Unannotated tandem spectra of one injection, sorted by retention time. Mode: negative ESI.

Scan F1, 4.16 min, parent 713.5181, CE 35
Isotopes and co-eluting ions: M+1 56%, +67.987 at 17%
#peak_mz  Relative intensity (%)
281.2485  100
283.2641  86
610.3962  70
175.8849  61
546.5303  46
640.1378  45
242.7299  44
486.7873  43
350.0887  40

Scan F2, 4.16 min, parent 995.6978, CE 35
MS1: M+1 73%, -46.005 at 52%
#peak_mz  Relative intensity (%)
255.2313  100
671.0781  56
759.5353  53
859.0692  53
535.8507  47
724.7699  47
280.7270  47
121.9810  28

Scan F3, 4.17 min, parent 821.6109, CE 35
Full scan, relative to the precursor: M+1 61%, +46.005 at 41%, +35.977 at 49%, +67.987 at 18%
#peak_mz  Relative intensity (%)
821.6116  100
125.0963  26
775.5695  22
281.2469  15
761.5520  13
295.2263  10
187.0967  10
525.3770  8
255.2321  8
451.8087  7
313.2351  6
543.3877  6
526.5665  6
261.1334  5
426.9315  5
515.0348  5
806.9788  5
539.7968  5
434.5054  5
194.1100  4
128.0244  4
92.9047  3

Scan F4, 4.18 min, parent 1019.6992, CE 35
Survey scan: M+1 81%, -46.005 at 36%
#peak_mz  Relative intensity (%)
293.2101  100
295.2265  64
281.2476  51
694.4024  51
594.8396  49
286.1983  49
604.0100  47
600.7935  46
217.0984  44
136.1712  38
125.1675  37
127.9606  31

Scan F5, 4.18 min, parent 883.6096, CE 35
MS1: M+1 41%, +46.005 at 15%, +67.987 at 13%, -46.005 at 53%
#peak_mz  Relative intensity (%)
281.2468  100
415.6567  91
382.7968  90
549.4236  88
179.0320  87
447.5483  83
399.0157  78
266.8019  75
282.3423  74
138.9956  67
93.9242  40

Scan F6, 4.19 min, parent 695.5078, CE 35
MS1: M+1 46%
#peak_mz  Relative intensity (%)
281.2468  100
559.2736  95
513.2198  76
258.1674  76
105.0348  71
389.1291  69
120.9688  68
106.9770  65
293.2311  64
262.3104  61

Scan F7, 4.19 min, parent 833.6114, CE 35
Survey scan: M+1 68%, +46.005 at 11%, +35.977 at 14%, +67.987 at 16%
#peak_mz  Relative intensity (%)
833.6115  100
255.2310  14
295.2264  13
555.3864  11
281.2477  10
197.1186  8
552.8902  8
155.1068  7
225.1118  7
350.1658  7
293.2120  6
251.0505  6
398.4563  6
199.8570  6
157.9198  6
222.1595  6
136.0742  5
111.9323  4

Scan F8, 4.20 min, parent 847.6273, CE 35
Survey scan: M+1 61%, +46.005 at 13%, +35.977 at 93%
#peak_mz  Relative intensity (%)
847.6260  100
281.2469  14
255.2306  10
125.0967  9
818.0209  8
605.6080  8
460.4736  7
239.2925  7
146.8961  6
139.9735  6
156.9081  6
105.9883  4

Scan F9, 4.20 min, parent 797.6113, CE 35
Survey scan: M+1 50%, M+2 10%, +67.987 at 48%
#peak_mz  Relative intensity (%)
797.6107  100
125.0964  23
255.2313  17
315.2527  14
187.0963  11
751.5661  9
559.3790  8
297.2414  5
490.9252  5
539.8896  5
451.6779  4
158.9746  4
356.6908  4
499.3611  4
590.8778  4
695.5361  4
228.8603  4
115.9202  3
109.8613  2
97.0816  2

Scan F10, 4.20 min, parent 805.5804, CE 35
#peak_mz  Relative intensity (%)
627.5183  100
165.0398  88
223.0272  71
281.2468  62
111.0808  47
759.6148  43
239.0584  42
293.2100  33
225.0242  32
805.5849  32
511.3625  30
523.3262  27
173.0807  25
149.0086  21
224.0272  18
166.0388  12
171.1013  11
477.2200  10
240.8235  10
167.0368  10
291.8148  10
207.7643  9

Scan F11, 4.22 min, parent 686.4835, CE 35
#peak_mz  Relative intensity (%)
508.3233  100
640.4264  47
434.9237  38
591.2690  36
480.2955  33
642.9808  32
113.0693  32
131.9574  30
154.0385  30
127.8289  29

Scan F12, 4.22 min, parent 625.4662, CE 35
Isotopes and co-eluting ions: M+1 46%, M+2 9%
#peak_mz  Relative intensity (%)
125.0964  100
255.2317  81
293.1745  52
236.1035  50
447.1577  49
579.2529  43
625.4672  38
315.0611  32
221.1539  29
143.1069  28
499.3629  26
113.9813  25
539.5351  25
406.3053  24
296.1484  23
187.0955  23
178.0578  21
220.1431  20

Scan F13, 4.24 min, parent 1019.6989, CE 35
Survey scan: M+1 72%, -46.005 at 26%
#peak_mz  Relative intensity (%)
293.2107  100
295.2263  56
281.2469  37
445.7787  23
547.7214  22
396.4521  21
129.0712  17
133.1280  15

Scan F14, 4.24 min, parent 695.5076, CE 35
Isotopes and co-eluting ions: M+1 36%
#peak_mz  Relative intensity (%)
281.2465  100
516.8155  87
281.2953  81
218.2003  78
520.6102  76
568.9435  72
627.3302  71
227.9135  69
468.0183  68
401.9596  65

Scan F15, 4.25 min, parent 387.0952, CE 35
#peak_mz  Relative intensity (%)
200.9797  100
132.0830  97
313.9666  96
70.9484  93

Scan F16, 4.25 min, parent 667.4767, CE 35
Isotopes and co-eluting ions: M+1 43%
#peak_mz  Relative intensity (%)
657.6252  100
657.5504  100
379.3102  97
300.9050  95
230.8755  92
614.3771  88
646.5331  88
630.0900  87
504.8759  84
143.1864  84
80.9608  77

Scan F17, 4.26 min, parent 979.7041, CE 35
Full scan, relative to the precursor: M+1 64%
#peak_mz  Relative intensity (%)
442.3248  100
158.9754  96
351.6935  92
167.9318  85
587.7532  82
242.1020  80
469.3868  80
173.9311  67
140.9229  64
212.9947  64
167.1075  62
103.1006  53
104.0595  48

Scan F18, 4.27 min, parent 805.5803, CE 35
#peak_mz  Relative intensity (%)
627.5187  100
223.0271  83
165.0398  73
759.6144  55
239.0580  51
281.2466  46
111.0809  32
293.2103  29
225.0249  25
511.3615  23
149.0087  20
224.0278  14
91.0216  14
173.0809  14
523.3248  13
623.9664  12
229.1071  10
279.1239  10
241.0542  10
303.7337  10
240.0593  10
571.0934  10

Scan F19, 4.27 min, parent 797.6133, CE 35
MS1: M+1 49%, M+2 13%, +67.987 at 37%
#peak_mz  Relative intensity (%)
797.6105  100
125.0963  23
255.2316  22
315.2526  14
187.0963  9
499.3620  9
751.5652  8
261.1329  8
499.7262  5
588.8154  5
149.9633  4
160.1879  4
149.0746  4
152.1714  3
100.9329  3
109.8821  3
105.9104  3
89.8840  2
92.0001  2

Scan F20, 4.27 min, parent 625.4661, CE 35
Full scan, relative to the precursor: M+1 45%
#peak_mz  Relative intensity (%)
125.0964  100
447.1581  72
221.1536  69
625.4654  59
315.0612  53
255.2321  48
499.3596  47
293.1738  45
579.2568  42
236.1047  42
580.6299  35
564.1013  34
265.9547  33
596.5009  31
547.6304  30
549.5633  30
612.8176  28
107.9293  27

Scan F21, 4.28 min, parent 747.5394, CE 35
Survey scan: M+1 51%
#peak_mz  Relative intensity (%)
747.5372  100
505.0161  21
570.6000  20
699.6888  18
213.9660  18
510.8872  17
281.2470  16
190.1921  16
186.8726  15
150.0745  13
149.9624  12
118.9395  10
120.9337  10
121.1304  10
92.1230  8
97.0656  8

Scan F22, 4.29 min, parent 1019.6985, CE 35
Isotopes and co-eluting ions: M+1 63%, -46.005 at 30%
#peak_mz  Relative intensity (%)
293.2109  100
295.2267  38
418.4602  26
869.5080  24
207.1031  23
408.1285  23
478.8376  23
299.8599  22
243.1031  22
291.1973  21
118.8574  13

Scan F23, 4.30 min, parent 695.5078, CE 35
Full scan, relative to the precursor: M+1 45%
#peak_mz  Relative intensity (%)
281.2472  100
360.1156  77
154.9416  71
436.4866  69
141.1201  64
105.1360  63
550.6021  62
121.0812  60

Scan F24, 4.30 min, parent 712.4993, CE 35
#peak_mz  Relative intensity (%)
260.9439  100
150.8601  96
259.1035  79
388.4337  76
498.9111  74
162.9420  74
191.8374  68
174.8408  67

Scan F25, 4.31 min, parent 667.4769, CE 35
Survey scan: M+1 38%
#peak_mz  Relative intensity (%)
253.2155  100
293.2119  75
168.7888  58
139.1391  57
219.8039  54
148.0745  48

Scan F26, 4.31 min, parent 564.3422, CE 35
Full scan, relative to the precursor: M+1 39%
#peak_mz  Relative intensity (%)
564.3423  100
536.8947  5
536.8478  5
125.9383  5
182.9755  4
151.9559  4
340.2162  4

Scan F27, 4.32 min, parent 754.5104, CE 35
#peak_mz  Relative intensity (%)
158.9743  100
580.1967  77
709.1609  70
562.3716  64
236.7628  60
311.1442  60
100.9328  59
373.6963  58
222.1473  56
99.8702  42

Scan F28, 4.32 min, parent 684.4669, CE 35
#peak_mz  Relative intensity (%)
506.3196  100
112.9850  54
638.4194  52
505.3175  43
224.9529  26
660.9853  25
603.0245  24
407.0440  23
546.5579  23
328.8159  22

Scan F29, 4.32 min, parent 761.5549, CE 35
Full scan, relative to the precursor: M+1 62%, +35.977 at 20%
#peak_mz  Relative intensity (%)
761.5549  100
111.0809  29
293.2104  25
485.3456  24
173.0809  24
523.3271  17
643.6484  17
357.0406  15
229.1071  15
380.7204  14
384.2513  14
175.0645  11
112.9853  9
103.1339  7

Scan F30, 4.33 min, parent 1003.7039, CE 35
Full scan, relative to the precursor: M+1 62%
#peak_mz  Relative intensity (%)
295.2256  100
498.5795  89
651.6824  83
428.0676  78
513.8927  77
198.0939  68
144.8762  66
127.0640  53
98.9002  41
101.0183  39

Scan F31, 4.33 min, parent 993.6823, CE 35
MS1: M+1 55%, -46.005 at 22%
#peak_mz  Relative intensity (%)
813.0671  100
782.3312  93
255.2319  93
570.5129  92
967.3310  92
373.7541  92
423.6924  86
395.3565  84
199.0295  83
805.6876  83
226.9555  77
158.9746  76
120.8514  69

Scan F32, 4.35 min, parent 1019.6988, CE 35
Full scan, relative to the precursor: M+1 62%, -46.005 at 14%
#peak_mz  Relative intensity (%)
293.2103  100
295.2248  36
473.4577  33
241.8583  27
262.7113  26
151.0364  22
138.9438  22
150.0680  20
169.9034  19
129.0811  19
123.8879  15

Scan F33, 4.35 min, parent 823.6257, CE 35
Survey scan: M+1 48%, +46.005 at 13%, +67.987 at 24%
#peak_mz  Relative intensity (%)
823.6260  100
125.0965  28
281.2476  18
255.2315  16
777.5879  14
315.2520  12
261.1330  11
158.9746  8
283.2637  8
265.8597  8
187.0964  7
676.3524  7
243.1220  7
282.2524  7
225.1117  7
134.0985  6
242.1824  6
235.1555  6
204.9963  6
190.0521  6
157.9651  6
205.9937  6

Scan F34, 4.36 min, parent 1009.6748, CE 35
#peak_mz  Relative intensity (%)
255.2312  100
743.3463  67
507.1052  64
797.0529  64
773.2994  63
720.9760  62
685.0465  61
410.4164  60
952.1902  59
219.8397  46
161.9518  45
121.0075  38

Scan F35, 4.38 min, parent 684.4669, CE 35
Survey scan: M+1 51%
#peak_mz  Relative intensity (%)
506.3210  100
112.9847  48
638.4153  29
568.3955  23
171.8940  20
672.1063  19
338.1692  17
204.1538  16
82.9422  16
368.8644  16
105.8818  16

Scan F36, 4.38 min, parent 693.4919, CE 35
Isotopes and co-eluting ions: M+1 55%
#peak_mz  Relative intensity (%)
647.5317  100
629.5203  60
103.0271  58
220.7910  57
151.8682  50

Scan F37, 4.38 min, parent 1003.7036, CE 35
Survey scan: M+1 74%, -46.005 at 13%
#peak_mz  Relative intensity (%)
255.2313  100
293.2101  82
1001.9359  81
281.2467  77
982.7166  77
304.6963  73
869.0295  72
434.9235  69
363.4211  66
297.8915  64
199.8109  63
161.1239  62

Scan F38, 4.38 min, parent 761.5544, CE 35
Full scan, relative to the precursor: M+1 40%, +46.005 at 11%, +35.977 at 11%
#peak_mz  Relative intensity (%)
761.5539  100
111.0810  16
485.3467  13
281.2462  12
173.0802  9
197.1161  9
632.4733  9
179.1071  7
124.9634  6
137.8354  6
104.9371  4

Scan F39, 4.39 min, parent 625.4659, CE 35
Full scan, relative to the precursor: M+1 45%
#peak_mz  Relative intensity (%)
125.0965  100
447.1567  95
315.0611  90
255.2322  79
236.1046  76
579.2553  73
499.3607  73
243.1217  50
261.1335  45
272.8474  43
370.0903  43
221.1543  43
614.5981  41
309.1976  39
426.9751  38
406.0887  38
417.8319  37
239.1078  34

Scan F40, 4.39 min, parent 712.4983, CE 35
#peak_mz  Relative intensity (%)
337.8489  100
87.1217  100
533.8796  97
168.2141  95
163.9865  92

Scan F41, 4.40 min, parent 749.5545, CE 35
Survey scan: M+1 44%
#peak_mz  Relative intensity (%)
255.2314  100
471.3307  82
187.0964  70
125.0963  67
297.2434  52
269.2101  50
499.3619  46
159.0656  45
97.0651  39
311.3443  32
256.0750  29
243.1223  29
250.8110  29
228.0296  26
159.9578  26
171.9747  26
196.7691  25
159.9767  20
118.0484  19
113.9899  18
115.0179  18
108.9100  17

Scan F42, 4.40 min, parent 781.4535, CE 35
#peak_mz  Relative intensity (%)
158.9744  100
100.9329  88
115.9199  49
735.5406  29
125.0965  27
519.3732  20
588.5801  20
111.0809  19
207.0679  18
581.6341  18
127.0107  14
112.0347  14
128.1591  13
127.1202  13

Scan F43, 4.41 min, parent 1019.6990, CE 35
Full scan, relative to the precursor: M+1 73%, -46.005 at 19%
#peak_mz  Relative intensity (%)
293.2108  100
281.2468  57
295.2256  47
700.1146  36
207.8150  33
623.9047  33
330.7908  32
422.9918  31
243.7946  31
180.9377  27
140.1824  23

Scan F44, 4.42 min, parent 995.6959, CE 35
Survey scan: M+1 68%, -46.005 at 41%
#peak_mz  Relative intensity (%)
792.1346  100
790.2056  98
564.1302  96
447.7918  93
589.7169  92
515.2595  89
198.7978  82
280.8399  79
105.9347  60
112.8588  59

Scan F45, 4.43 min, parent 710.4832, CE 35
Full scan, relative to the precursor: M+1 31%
#peak_mz  Relative intensity (%)
327.9818  100
553.6738  100
494.8152  98
247.1199  97
456.6678  95

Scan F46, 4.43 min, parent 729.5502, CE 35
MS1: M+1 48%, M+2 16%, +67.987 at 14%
#peak_mz  Relative intensity (%)
428.2805  100
576.6124  100
287.3448  93
646.5261  92
365.4394  90
627.8378  88
400.1819  87
536.3239  86
183.8797  83
469.2405  83

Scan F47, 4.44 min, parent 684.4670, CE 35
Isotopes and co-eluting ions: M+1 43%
#peak_mz  Relative intensity (%)
506.3210  100
638.4140  42
112.9848  40
221.7843  20
260.1133  20
362.8604  19
125.0426  19
158.9747  18
238.8680  17

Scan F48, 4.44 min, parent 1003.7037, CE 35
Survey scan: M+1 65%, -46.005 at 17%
#peak_mz  Relative intensity (%)
295.2263  100
293.2103  73
672.5367  62
612.1682  58
329.2384  58
557.2950  58
973.9109  56
226.9052  55
245.2867  55
547.8640  55
174.0772  48
198.8953  45
197.1239  45
119.0035  38
108.0182  35
109.0020  33

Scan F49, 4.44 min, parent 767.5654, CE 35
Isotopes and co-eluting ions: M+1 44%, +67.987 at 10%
#peak_mz  Relative intensity (%)
767.5682  100
97.0652  74
295.2257  65
255.2309  54
511.3261  38
471.3328  32
233.1018  31
505.5594  28
595.5182  28
411.4071  27
499.3610  27
159.0652  27
534.5902  26
434.7387  25
125.0964  24
120.0775  18
98.1334  14
95.0499  14

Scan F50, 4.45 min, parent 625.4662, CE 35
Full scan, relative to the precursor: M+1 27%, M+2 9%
#peak_mz  Relative intensity (%)
125.0964  100
625.4670  87
255.2320  76
293.1748  70
499.3598  69
100.9331  66
187.0961  60
447.1581  49
315.0595  46
132.0982  39
236.1035  38
466.8376  35
78.0815  35
136.0232  35
78.0843  35
78.0875  33

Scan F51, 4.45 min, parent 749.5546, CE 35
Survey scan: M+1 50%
#peak_mz  Relative intensity (%)
749.5528  100
125.0963  23
255.2320  22
187.0966  21
539.3559  14
223.9130  14
239.8045  13
113.0235  13
198.1637  11
253.7570  11
460.7777  11
295.2253  11
251.8345  10
186.0194  10
298.0693  9
85.1221  7

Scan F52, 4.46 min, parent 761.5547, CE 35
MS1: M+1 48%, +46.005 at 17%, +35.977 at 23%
#peak_mz  Relative intensity (%)
761.5541  100
633.5873  11
281.2462  11
592.6859  10
228.8666  10
333.8835  9
329.3640  9
111.0811  9
500.4406  9
467.2155  8
91.9662  5
84.0397  4

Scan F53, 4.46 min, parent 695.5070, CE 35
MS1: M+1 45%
#peak_mz  Relative intensity (%)
281.2473  100
205.9979  82
173.9212  76
648.6224  72
361.6502  67
594.8298  66
83.0876  61

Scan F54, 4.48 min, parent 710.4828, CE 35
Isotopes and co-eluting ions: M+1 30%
#peak_mz  Relative intensity (%)
645.5577  100
218.8253  90
232.0109  88
488.1277  81
535.4869  79
141.0121  78

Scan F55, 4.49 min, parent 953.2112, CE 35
#peak_mz  Relative intensity (%)
607.8797  100
726.5872  90
130.9947  67
96.9649  48

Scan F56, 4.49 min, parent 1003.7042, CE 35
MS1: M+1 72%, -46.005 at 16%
#peak_mz  Relative intensity (%)
418.5131  100
293.2103  94
484.3109  85
415.9983  80
476.5609  80
805.3645  78
198.8487  73
155.8355  63
163.8345  60
145.0949  55
125.1238  53

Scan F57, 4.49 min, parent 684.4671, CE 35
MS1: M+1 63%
#peak_mz  Relative intensity (%)
506.3209  100
112.9848  49
638.4156  42
626.4307  23
663.4897  22
505.3174  22
179.0474  19
200.0049  18
170.1358  17
158.9745  16

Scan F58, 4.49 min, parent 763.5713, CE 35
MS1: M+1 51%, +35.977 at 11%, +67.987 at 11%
#peak_mz  Relative intensity (%)
111.0808  100
297.2421  93
255.2312  71
527.3574  41
485.3452  39
173.0810  34
629.5176  22
719.5740  18
403.7171  17
125.0960  16
252.3135  15
100.9329  14
444.4481  14
441.9236  14
308.2367  14
241.2155  14
153.9443  12
136.0740  10
106.1240  10
100.0737  9
93.8801  8

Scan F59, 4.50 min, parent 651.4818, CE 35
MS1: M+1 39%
#peak_mz  Relative intensity (%)
125.0966  100
281.2473  73
651.4808  68
387.2369  55
525.3768  52
187.0964  34
174.9552  33
326.8111  31
143.1072  31
391.2977  28
584.2859  27
160.1872  26
580.8976  26
373.3623  25
233.0860  22

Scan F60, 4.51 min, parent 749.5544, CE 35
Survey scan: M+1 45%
#peak_mz  Relative intensity (%)
749.5543  100
534.8365  21
267.1939  19
546.6903  19
219.8985  18
125.0963  18
113.0239  16
104.9026  11
90.9050  9
103.1419  8
85.0322  8

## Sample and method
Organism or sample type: Homo sapiens
Mass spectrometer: Obitrap ID-X Tribrid
Time: 872 days post-mortem
Decomposition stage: Skeletonised
Method: HILIC, negative ESI, metabolomics
Material: tibial bone
Clinical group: deceased body donor
Project: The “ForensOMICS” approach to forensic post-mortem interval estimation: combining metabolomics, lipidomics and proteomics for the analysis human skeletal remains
